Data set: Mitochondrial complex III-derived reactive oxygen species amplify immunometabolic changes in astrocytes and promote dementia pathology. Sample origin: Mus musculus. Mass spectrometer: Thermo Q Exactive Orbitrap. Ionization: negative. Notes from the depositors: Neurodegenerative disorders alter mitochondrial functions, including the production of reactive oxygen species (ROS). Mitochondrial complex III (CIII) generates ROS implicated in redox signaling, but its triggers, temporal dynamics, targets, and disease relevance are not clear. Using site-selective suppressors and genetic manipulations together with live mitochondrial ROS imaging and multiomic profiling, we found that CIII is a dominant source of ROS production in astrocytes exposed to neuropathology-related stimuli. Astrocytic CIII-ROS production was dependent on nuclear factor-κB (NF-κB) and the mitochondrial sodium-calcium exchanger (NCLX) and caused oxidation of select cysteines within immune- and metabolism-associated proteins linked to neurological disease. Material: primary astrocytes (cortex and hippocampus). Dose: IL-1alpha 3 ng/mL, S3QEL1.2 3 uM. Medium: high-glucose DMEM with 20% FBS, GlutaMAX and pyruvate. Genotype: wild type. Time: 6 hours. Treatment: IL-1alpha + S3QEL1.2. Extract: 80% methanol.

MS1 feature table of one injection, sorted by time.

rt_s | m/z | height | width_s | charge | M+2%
718 | 253.009 | 2.3e5 | 11 | - | -
718 | 71.014 | 1.7e5 | 79 | - | -
718 | 162.023 | 1.7e5 | 12 | - | -
718 | 191.056 | 1.4e5 | 83 | - | -
718 | 347.060 | 1.3e5 | 12 | - | -
718 | 290.965 | 1.2e5 | 10 | - | -
718 | 365.001 | 1.1e5 | 7 | - | -
718 | 199.967 | 8.9e4 | 12 | - | -
718 | 250.980 | 8.0e4 | 11 | - | -
718 | 447.138 | 7.7e4 | 9 | - | -
718 | 157.014 | 7.0e4 | 31 | - | -
718 | 230.962 | 5.4e4 | 7 | - | -
718 | 192.911 | 5.1e4 | 40 | - | -
718 | 400.989 | 5.1e4 | 6 | - | -
718 | 506.020 | 4.5e4 | 5 | - | -
718 | 156.005 | 4.5e4 | 63 | - | -
718 | 282.023 | 4.3e4 | 7 | - | -
718 | 172.098 | 4.0e4 | 22 | - | -
718 | 216.051 | 3.8e4 | 16 | - | -
718 | 253.093 | 3.5e4 | 16 | - | -
718 | 165.067 | 3.2e4 | 22 | - | -
719 | 283.029 | 4.3e5 | 22 | - | -
719 | 277.033 | 3.5e5 | 16 | - | -
719 | 240.063 | 2.0e5 | 10 | - | -
719 | 282.033 | 1.1e5 | 22 | - | -
719 | 207.051 | 9.7e4 | 83 | - | -
719 | 318.059 | 9.7e4 | 10 | - | -
719 | 344.971 | 9.0e4 | 9 | - | -
719 | 174.031 | 8.8e4 | 9 | - | -
719 | 342.040 | 8.4e4 | 11 | - | -
719 | 126.056 | 7.9e4 | 47 | - | -
719 | 246.017 | 5.4e4 | 17 | - | -
719 | 129.030 | 5.0e4 | 29 | - | -
719 | 358.059 | 4.4e4 | 6 | - | -
719 | 256.236 | 4.1e4 | 22 | - | -
719 | 238.982 | 4.0e4 | 12 | - | -
721 | 478.090 | 2.9e5 | 11 | - | -
721 | 265.083 | 2.9e5 | 11 | - | -
721 | 412.075 | 2.8e5 | 10 | - | -
721 | 268.983 | 2.6e5 | 13 | - | -
